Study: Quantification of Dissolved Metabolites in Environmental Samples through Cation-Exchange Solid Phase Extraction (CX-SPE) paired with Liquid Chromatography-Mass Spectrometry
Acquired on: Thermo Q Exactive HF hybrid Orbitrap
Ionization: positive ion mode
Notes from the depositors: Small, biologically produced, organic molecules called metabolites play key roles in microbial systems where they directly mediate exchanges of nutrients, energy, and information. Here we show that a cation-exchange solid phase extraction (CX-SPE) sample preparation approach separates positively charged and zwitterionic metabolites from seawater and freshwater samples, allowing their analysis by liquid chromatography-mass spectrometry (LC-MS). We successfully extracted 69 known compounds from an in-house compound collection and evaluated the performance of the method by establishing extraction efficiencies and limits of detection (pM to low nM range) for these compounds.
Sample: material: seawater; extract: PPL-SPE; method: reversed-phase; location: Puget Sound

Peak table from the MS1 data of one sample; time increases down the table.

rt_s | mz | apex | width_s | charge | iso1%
407 | 188.564 | 4.2e5 | 4 | - | -
407 | 125.038 | 1.5e5 | 252 | - | -
407 | 227.092 | 1.6e5 | 3 | - | -
407 | 183.989 | 6.4e4 | 2 | - | -
409 | 171.035 | 1.9e5 | 289 | - | -
410 | 305.207 | 1.0e5 | 65 | - | -
410 | 188.564 | 4.4e5 | 3 | - | -
411 | 209.077 | 1.2e5 | 61 | - | -
411 | 147.081 | 7.1e4 | 5 | - | -
411 | 233.202 | 1.3e5 | 25 | - | -
412 | 225.196 | 4.9e5 | 8 | 1 | 16
412 | 179.143 | 1.5e5 | 3 | - | -
412 | 260.222 | 1.3e5 | 3 | - | -
412 | 394.202 | 9.2e4 | 9 | - | -
412 | 197.154 | 1.1e5 | 4 | - | -
412 | 161.133 | 8.8e4 | 3 | - | -
412 | 298.180 | 7.2e4 | 3 | - | -
413 | 134.090 | 3.5e5 | 1 | - | -
413 | 135.096 | 1.4e5 | 2 | - | -
413 | 195.118 | 1.1e5 | 4 | - | -
413 | 133.084 | 2.1e5 | 3 | - | -
413 | 301.179 | 1.8e5 | 3 | - | -
413 | 225.149 | 1.2e5 | 3 | - | -
413 | 135.097 | 1.6e5 | 2 | - | -
413 | 302.186 | 1.0e5 | 3 | - | -
413 | 347.243 | 6.6e4 | 2 | - | -
414 | 165.091 | 3.4e5 | 3 | 1 | 11
414 | 211.596 | 1.2e5 | 2 | - | -
414 | 233.115 | 1.6e5 | 3 | - | -
414 | 124.041 | 1.3e5 | 19 | - | -
414 | 137.096 | 1.3e5 | 3 | - | -
414 | 256.191 | 1.1e5 | 3 | - | -
414 | 299.160 | 7.3e4 | 3 | - | -
414 | 305.175 | 6.8e4 | 6 | - | -
414 | 230.096 | 1.3e5 | 2 | - | -
414 | 250.609 | 1.1e5 | 3 | 2 | 31
414 | 312.196 | 7.6e4 | 16 | - | -
414 | 297.151 | 6.4e4 | 2 | - | -
416 | 188.564 | 4.1e5 | 11 | - | -
416 | 181.122 | 2.9e5 | 4 | 1 | 10
416 | 261.110 | 7.8e4 | 3 | - | -
417 | 260.222 | 1.0e5 | 3 | - | -
417 | 199.181 | 1.2e5 | 7 | - | -
418 | 185.154 | 1.7e5 | 4 | - | -
418 | 194.154 | 2.0e5 | 5 | 1 | 15
419 | 124.041 | 1.2e5 | 5 | - | -
419 | 246.170 | 9.3e4 | 4 | - | -
420 | 260.114 | 1.1e5 | 72 | - | -
420 | 227.128 | 9.1e4 | 6 | - | -
420 | 237.149 | 1.2e5 | 3 | - | -
420 | 246.243 | 8.4e4 | 9 | - | -
421 | 124.042 | 1.1e5 | 3 | - | -
421 | 192.138 | 3.8e5 | 3 | 1 | 13
422 | 213.149 | 4.2e5 | 3 | 1 | 17
422 | 195.138 | 3.6e5 | 3 | 1 | 15
422 | 258.207 | 3.4e5 | 3 | 1 | 19
422 | 230.175 | 1.4e5 | 4 | - | -
422 | 235.131 | 1.4e5 | 3 | - | -
422 | 220.079 | 1.1e5 | 45 | - | -
422 | 177.128 | 7.1e4 | 4 | - | -
422 | 174.995 | 6.6e4 | 235 | - | -
423 | 438.083 | 3.3e5 | 10 | 1 | 30
423 | 299.092 | 9.7e4 | 10 | - | -
423 | 239.128 | 1.1e5 | 4 | - | -
424 | 261.110 | 1.4e5 | 3 | - | -
424 | 284.186 | 8.3e4 | 3 | - | -
425 | 207.136 | 4.4e5 | 3 | 1 | 13
425 | 202.180 | 3.9e5 | 3 | 1 | 12
425 | 149.133 | 1.1e5 | 3 | - | -
425 | 173.594 | 8.0e4 | 3 | - | -
425 | 174.584 | 7.9e4 | 3 | - | -
425 | 299.160 | 7.3e4 | 2 | - | -
425 | 230.212 | 4.3e5 | 3 | 1 | 17
425 | 230.096 | 1.3e5 | 3 | 2 | 31
425 | 153.081 | 1.3e5 | 3 | - | -
425 | 201.149 | 1.1e5 | 3 | - | -
425 | 183.138 | 1.0e5 | 2 | - | -
425 | 233.111 | 2.1e5 | 30 | - | -
425 | 297.151 | 7.1e4 | 3 | - | -
425 | 280.146 | 6.6e4 | 3 | - | -
426 | 361.144 | 7.7e4 | 6 | - | -
427 | 111.021 | 3.2e5 | 16 | - | -
427 | 350.175 | 7.8e4 | 19 | - | -
427 | 229.144 | 3.2e5 | 3 | 1 | 12
427 | 274.202 | 1.7e5 | 2 | - | -
428 | 414.192 | 7.1e4 | 6 | - | -
428 | 188.564 | 4.2e5 | 3 | - | -
428 | 257.058 | 3.9e5 | 3 | 1 | 14
429 | 274.084 | 3.2e5 | 3 | 1 | 16
429 | 159.081 | 1.2e5 | 3 | - | -
429 | 279.040 | 1.0e5 | 3 | - | -
429 | 320.066 | 8.1e4 | 3 | - | -
429 | 298.084 | 7.5e4 | 3 | - | -
430 | 199.988 | 2.4e5 | 7 | - | -
430 | 163.112 | 6.5e4 | 5 | - | -
430 | 201.149 | 3.2e5 | 3 | 1 | 15
430 | 190.980 | 2.9e5 | 470 | - | -
430 | 223.131 | 8.3e4 | 3 | - | -
430 | 137.133 | 7.7e4 | 3 | - | -
430 | 161.078 | 7.3e4 | 2 | - | -
431 | 167.999 | 8.4e4 | 153 | - | -
431 | 305.175 | 7.6e4 | 4 | - | -
432 | 336.160 | 2.1e5 | 10 | - | -
432 | 186.092 | 7.1e4 | 3 | - | -
432 | 181.122 | 1.0e5 | 5 | - | -
433 | 94.546 | 9.4e4 | 82 | - | -
433 | 153.128 | 8.4e4 | 4 | - | -
433 | 199.133 | 8.3e4 | 3 | - | -
433 | 189.589 | 7.1e4 | 3 | - | -
433 | 337.144 | 7.1e4 | 3 | - | -
434 | 212.165 | 2.1e5 | 3 | - | -
434 | 230.175 | 1.6e5 | 3 | 1 | 17
434 | 217.144 | 1.3e5 | 3 | - | -
434 | 169.076 | 7.4e4 | 3 | - | -
434 | 365.195 | 6.6e4 | 12 | - | -
435 | 256.046 | 1.6e5 | 25 | - | -
435 | 177.091 | 2.6e5 | 3 | 1 | 13
435 | 199.988 | 2.2e5 | 4 | - | -
436 | 364.191 | 1.7e5 | 9 | - | -
438 | 199.566 | 9.8e4 | 51 | - | -
438 | 257.081 | 7.4e4 | 4 | - | -
439 | 102.092 | 1.9e5 | 12 | - | -
440 | 320.165 | 1.3e5 | 12 | - | -
440 | 194.975 | 1.3e5 | 411 | - | -
440 | 223.064 | 2.6e5 | 5 | - | -
440 | 199.988 | 2.1e5 | 4 | - | -
440 | 192.976 | 1.6e5 | 450 | - | -
441 | 167.549 | 1.6e5 | 16 | - | -
441 | 157.122 | 6.4e4 | 5 | - | -
441 | 188.564 | 4.7e5 | 17 | - | -
441 | 229.086 | 1.4e5 | 33 | - | -
441 | 312.196 | 1.4e5 | 10 | 1 | 23
441 | 181.041 | 7.6e4 | 5 | - | -
441 | 139.112 | 9.7e4 | 4 | - | -
441 | 114.039 | 7.1e4 | 13 | - | -
442 | 199.030 | 2.7e5 | 274 | - | -
442 | 151.148 | 8.1e4 | 4 | - | -
443 | 218.154 | 1.1e5 | 3 | - | -
444 | 216.196 | 1.4e5 | 4 | - | -
444 | 227.164 | 7.0e4 | 3 | - | -
445 | 199.988 | 2.4e5 | 17 | - | -
445 | 194.154 | 8.5e4 | 4 | - | -
446 | 422.197 | 8.4e4 | 8 | - | -
446 | 288.217 | 6.9e4 | 4 | - | -
447 | 316.249 | 6.9e4 | 3 | - | -
448 | 350.175 | 1.6e5 | 7 | - | -
449 | 149.024 | 4.8e5 | 3 | 1 | 10
449 | 223.097 | 1.4e5 | 3 | - | -
449 | 102.092 | 2.0e5 | 13 | - | -
450 | 226.090 | 6.7e4 | 2 | - | -
450 | 241.228 | 8.5e4 | 3 | - | -
451 | 286.157 | 1.9e5 | 3 | - | -
451 | 287.164 | 7.2e4 | 3 | - | -
451 | 372.160 | 6.5e4 | 5 | 1 | 34
452 | 111.021 | 3.4e5 | 8 | - | -
452 | 181.048 | 9.3e4 | 35 | - | -
452 | 237.149 | 1.1e5 | 3 | - | -
452 | 158.154 | 2.9e5 | 4 | - | -
452 | 384.181 | 2.0e5 | 5 | 1 | 25
453 | 331.133 | 3.9e5 | 5 | 1 | 23
453 | 334.181 | 8.3e4 | 6 | - | -
453 | 235.076 | 7.4e4 | 4 | 2 | 31
453 | 209.077 | 1.2e5 | 9 | - | -
453 | 177.091 | 9.9e4 | 5 | - | -
455 | 181.090 | 1.2e5 | 27 | - | -
456 | 113.060 | 2.9e5 | 3 | - | -
456 | 265.105 | 2.2e5 | 3 | 1 | 14
456 | 288.181 | 8.3e4 | 3 | - | -
456 | 172.170 | 1.4e5 | 3 | - | -
457 | 246.243 | 4.4e5 | 22 | - | -
457 | 370.202 | 6.6e4 | 11 | - | -
458 | 101.985 | 1.2e5 | 446 | - | -
459 | 214.180 | 2.0e5 | 12 | 1 | 18
459 | 142.034 | 1.3e5 | 84 | - | -
459 | 243.243 | 1.2e5 | 3 | 1 | 19
459 | 124.041 | 1.3e5 | 41 | - | -
459 | 199.988 | 2.3e5 | 36 | - | -
459 | 197.154 | 7.1e4 | 8 | - | -
460 | 209.077 | 1.5e5 | 2 | - | -
462 | 102.092 | 1.9e5 | 13 | - | -
462 | 200.586 | 1.4e5 | 4 | - | -
462 | 253.041 | 9.5e4 | 5 | - | -
463 | 267.099 | 1.5e5 | 3 | - | -
463 | 180.573 | 1.1e5 | 4 | - | -
463 | 147.035 | 7.9e4 | 2 | - | -
463 | 222.529 | 7.7e4 | 4 | - | -
463 | 168.547 | 7.6e4 | 4 | - | -
463 | 152.042 | 7.2e4 | 3 | - | -
463 | 343.062 | 6.5e4 | 3 | - | -
463 | 361.116 | 4.0e5 | 2 | 2 | 36
463 | 236.072 | 3.7e5 | 4 | 1 | 10
463 | 262.582 | 3.6e5 | 3 | 2 | 24
463 | 276.086 | 3.2e5 | 3 | 2 | 22
463 | 447.144 | 2.5e5 | 2 | 2 | 56
463 | 340.603 | 2.0e5 | 3 | 2 | 34
463 | 329.040 | 1.7e5 | 4 | - | -
463 | 368.104 | 1.4e5 | 2 | 2 | 58
463 | 195.050 | 1.4e5 | 3 | 2 | 34
463 | 382.043 | 1.2e5 | 4 | - | -
463 | 209.074 | 1.1e5 | 4 | - | -
463 | 449.154 | 1.0e5 | 3 | - | -
463 | 254.575 | 1.0e5 | 3 | - | -
463 | 296.038 | 9.1e4 | 4 | - | -
463 | 323.091 | 8.7e4 | 3 | - | -
463 | 354.034 | 8.7e4 | 3 | - | -
463 | 345.086 | 8.2e4 | 3 | - | -
463 | 450.083 | 8.1e4 | 3 | - | -
463 | 202.043 | 7.9e4 | 3 | - | -
463 | 315.096 | 7.8e4 | 4 | - | -
463 | 255.011 | 7.2e4 | 5 | - | -
463 | 331.037 | 6.7e4 | 4 | - | -
463 | 246.058 | 6.6e4 | 3 | - | -
463 | 427.172 | 6.6e4 | 3 | - | -
463 | 215.090 | 5.0e5 | 5 | - | -
463 | 552.688 | 4.1e5 | 2 | 2 | 51
463 | 511.125 | 3.8e5 | 3 | 1 | 21
463 | 197.067 | 3.8e5 | 3 | 2 | 23
463 | 294.603 | 3.3e5 | 3 | 2 | 31
463 | 352.129 | 3.2e5 | 2 | 2 | 53
463 | 294.000 | 3.1e5 | 4 | 1 | 12
463 | 262.050 | 3.1e5 | 4 | - | -
463 | 542.123 | 3.1e5 | 3 | 1 | 27
463 | 188.561 | 2.9e5 | 4 | - | -
463 | 215.087 | 2.8e5 | 4 | - | -
463 | 168.050 | 2.3e5 | 3 | - | -
463 | 298.042 | 1.9e5 | 4 | - | -
463 | 237.001 | 1.7e5 | 4 | - | -
463 | 200.045 | 1.6e5 | 3 | - | -
463 | 199.054 | 1.4e5 | 4 | - | -
463 | 438.157 | 1.4e5 | 2 | 2 | 60
463 | 233.063 | 1.4e5 | 2 | - | -
463 | 317.091 | 1.4e5 | 2 | - | -
463 | 501.096 | 1.1e5 | 3 | - | -
463 | 362.114 | 1.1e5 | 2 | - | -
463 | 283.006 | 1.1e5 | 4 | - | -
463 | 714.179 | 1.0e5 | 2 | - | -
463 | 324.033 | 9.4e4 | 4 | - | -
463 | 182.027 | 9.2e4 | 4 | - | -
463 | 552.152 | 9.1e4 | 3 | - | -
463 | 113.036 | 9.1e4 | 16 | - | -
463 | 364.118 | 8.8e4 | 4 | - | -
463 | 353.127 | 8.7e4 | 2 | - | -
463 | 303.076 | 8.2e4 | 4 | - | -
463 | 197.048 | 8.2e4 | 3 | - | -
463 | 286.073 | 8.1e4 | 3 | - | -
463 | 197.565 | 7.8e4 | 3 | - | -
463 | 159.560 | 7.4e4 | 3 | - | -
463 | 232.528 | 7.3e4 | 5 | - | -
463 | 354.089 | 6.8e4 | 3 | - | -
463 | 659.229 | 6.6e4 | 2 | - | -
463 | 397.086 | 6.6e4 | 4 | - | -
463 | 168.565 | 6.4e4 | 3 | - | -
464 | 209.573 | 2.9e5 | 4 | 2 | 19
464 | 180.544 | 1.2e5 | 4 | - | -
464 | 222.527 | 9.1e4 | 4 | - | -
464 | 175.535 | 8.8e4 | 4 | - | -
464 | 277.098 | 2.0e5 | 4 | - | -
464 | 180.575 | 1.8e5 | 2 | - | -
464 | 160.023 | 1.5e5 | 5 | - | -
464 | 228.062 | 1.3e5 | 4 | 2 | 39
464 | 210.572 | 1.2e5 | 4 | - | -
464 | 341.017 | 8.2e4 | 4 | - | -
464 | 384.040 | 7.7e4 | 4 | - | -
464 | 259.148 | 2.7e5 | 6 | - | -
464 | 181.072 | 2.3e5 | 4 | - | -
464 | 136.062 | 1.7e5 | 727 | - | -
464 | 252.046 | 6.6e4 | 4 | - | -
464 | 386.999 | 6.5e4 | 4 | - | -
465 | 185.024 | 1.7e5 | 606 | - | -
465 | 190.560 | 9.3e4 | 4 | - | -
465 | 201.044 | 9.2e4 | 4 | - | -
465 | 348.275 | 1.4e5 | 5 | - | -
465 | 269.201 | 1.0e5 | 3 | - | -
465 | 295.227 | 9.4e4 | 4 | - | -
466 | 315.149 | 1.1e5 | 13 | - | -
466 | 350.175 | 8.6e4 | 11 | - | -
466 | 145.170 | 6.5e4 | 245 | - | -
468 | 287.149 | 1.5e5 | 3 | - | -
468 | 332.207 | 4.5e5 | 3 | 1 | 18
469 | 153.128 | 1.1e5 | 4 | - | -
469 | 171.138 | 1.0e5 | 5 | - | -
470 | 199.169 | 1.2e5 | 7 | - | -
470 | 167.107 | 9.1e4 | 8 | - | -
470 | 181.159 | 8.1e4 | 3 | - | -
471 | 111.021 | 3.2e5 | 14 | - | -
471 | 94.546 | 1.1e5 | 6 | - | -
471 | 225.091 | 1.5e5 | 3 | 1 | 18
472 | 102.092 | 2.0e5 | 9 | - | -
473 | 240.121 | 1.3e5 | 3 | - | -
473 | 218.139 | 8.8e4 | 3 | - | -
473 | 263.197 | 7.5e4 | 3 | - | -
473 | 300.217 | 1.7e5 | 3 | - | -
473 | 268.064 | 1.3e5 | 17 | - | -
473 | 265.104 | 7.2e4 | 3 | - | -
473 | 208.597 | 9.0e4 | 2 | - | -
473 | 195.138 | 8.5e4 | 5 | - | -
473 | 262.238 | 7.2e4 | 15 | - | -
474 | 272.186 | 2.6e5 | 3 | 1 | 18
474 | 364.191 | 1.1e5 | 6 | - | -
476 | 209.077 | 1.2e5 | 8 | - | -
477 | 289.249 | 1.3e5 | 6 | - | -
477 | 266.173 | 1.2e5 | 6 | - | -
477 | 384.181 | 8.5e4 | 5 | - | -
477 | 195.102 | 6.5e4 | 14 | - | -
477 | 311.186 | 6.4e4 | 3 | - | -
478 | 331.133 | 1.2e5 | 6 | 1 | 29
478 | 102.027 | 6.5e4 | 4 | - | -
478 | 269.147 | 1.4e5 | 3 | - | -
478 | 306.026 | 1.1e5 | 7 | - | -
478 | 260.222 | 7.1e4 | 4 | - | -
478 | 292.223 | 6.6e4 | 3 | - | -
478 | 247.166 | 1.0e5 | 3 | - | -
478 | 225.112 | 9.8e4 | 4 | - | -
478 | 95.086 | 8.6e4 | 9 | - | -
478 | 168.086 | 8.1e4 | 5 | - | -
479 | 197.154 | 1.4e5 | 4 | - | -
479 | 237.146 | 9.3e4 | 4 | - | -
479 | 421.049 | 1.4e5 | 10 | 1 | 33
479 | 232.191 | 8.7e4 | 9 | - | -
479 | 215.164 | 3.1e5 | 5 | 1 | 15
480 | 223.097 | 4.9e5 | 20 | 1 | 12
480 | 245.079 | 2.1e5 | 8 | - | -
480 | 190.050 | 1.3e5 | 10 | - | -
480 | 268.155 | 1.0e5 | 7 | - | -
481 | 111.021 | 3.4e5 | 2 | - | -
481 | 192.565 | 8.8e4 | 11 | - | -
481 | 124.041 | 1.3e5 | 93 | - | -
481 | 227.164 | 9.5e4 | 3 | - | -
481 | 209.154 | 8.5e4 | 3 | - | -
481 | 319.133 | 8.2e4 | 6 | - | -
482 | 179.107 | 8.5e4 | 14 | - | -
483 | 195.994 | 8.7e4 | 421 | - | -
484 | 252.244 | 1.6e5 | 9 | 1 | 21
484 | 209.077 | 1.3e5 | 4 | - | -
485 | 209.077 | 1.2e5 | 2 | - | -
485 | 331.191 | 8.6e4 | 5 | - | -
486 | 478.151 | 7.0e4 | 5 | 1 | 47
486 | 157.029 | 1.5e5 | 321 | - | -
486 | 98.995 | 1.2e5 | 415 | - | -
486 | 225.091 | 1.1e5 | 10 | - | -
486 | 159.149 | 9.4e4 | 4 | - | -
486 | 244.227 | 1.2e5 | 3 | - | -
486 | 216.196 | 6.9e4 | 4 | - | -
486 | 267.102 | 6.8e4 | 3 | - | -
487 | 221.151 | 9.4e4 | 3 | - | -
487 | 230.118 | 7.0e4 | 5 | - | -
487 | 111.021 | 3.1e5 | 7 | - | -
487 | 209.077 | 1.5e5 | 7 | - | -
487 | 181.090 | 1.3e5 | 36 | - | -
487 | 284.128 | 9.0e4 | 11 | - | -
488 | 336.160 | 7.3e4 | 6 | - | -
489 | 315.149 | 9.0e4 | 12 | - | -
490 | 223.163 | 1.0e5 | 49 | - | -
490 | 171.006 | 2.3e5 | 546 | - | -
490 | 102.092 | 1.8e5 | 10 | - | -
491 | 167.549 | 1.6e5 | 32 | 2 | 17
491 | 94.546 | 9.5e4 | 7 | - | -
492 | 188.564 | 5.0e5 | 22 | - | -
493 | 267.207 | 7.5e4 | 14 | - | -
494 | 225.149 | 1.7e5 | 3 | - | -
494 | 102.092 | 1.8e5 | 8 | - | -
494 | 184.003 | 1.3e5 | 388 | - | -
495 | 125.038 | 1.6e5 | 244 | - | -
495 | 155.994 | 1.1e5 | 532 | - | -
495 | 448.249 | 8.9e4 | 3 | 1 | 30
496 | 199.988 | 2.1e5 | 11 | - | -
497 | 111.021 | 3.2e5 | 7 | - | -
497 | 209.077 | 1.3e5 | 5 | - | -
497 | 421.049 | 7.8e4 | 6 | - | -
497 | 220.070 | 7.4e4 | 2 | - | -
498 | 319.133 | 3.1e5 | 4 | 1 | 25
498 | 371.233 | 8.3e4 | 5 | - | -
498 | 470.233 | 7.6e4 | 6 | - | -
498 | 460.195 | 8.6e4 | 11 | - | -
500 | 209.077 | 1.2e5 | 5 | - | -
500 | 257.168 | 1.1e5 | 16 | 1 | 18
501 | 102.092 | 1.6e5 | 1 | - | -
501 | 412.068 | 7.5e4 | 7 | - | -
501 | 350.176 | 6.6e4 | 5 | - | -
503 | 392.134 | 2.2e5 | 6 | 1 | 25
503 | 275.164 | 1.5e5 | 6 | - | -
503 | 397.090 | 8.4e4 | 5 | - | -
503 | 420.166 | 1.4e5 | 5 | 1 | 21
504 | 237.091 | 7.2e4 | 6 | - | -
505 | 209.077 | 1.1e5 | 3 | - | -
505 | 252.244 | 1.5e5 | 12 | - | -
506 | 111.021 | 2.9e5 | 10 | - | -
507 | 211.169 | 1.1e5 | 8 | - | -
507 | 273.254 | 3.5e5 | 8 | - | -
507 | 250.178 | 2.9e5 | 9 | 1 | 17
507 | 199.988 | 1.9e5 | 5 | - | -
508 | 193.159 | 1.1e5 | 8 | - | -
508 | 191.143 | 1.1e5 | 3 | - | -
508 | 175.148 | 7.2e4 | 9 | - | -
508 | 319.133 | 1.2e5 | 4 | 1 | 23
509 | 94.546 | 1.2e5 | 4 | - | -
509 | 199.988 | 1.9e5 | 1 | - | -
510 | 212.201 | 7.2e4 | 3 | - | -
510 | 470.233 | 7.5e4 | 6 | 1 | 38
511 | 201.560 | 7.3e4 | 9 | - | -
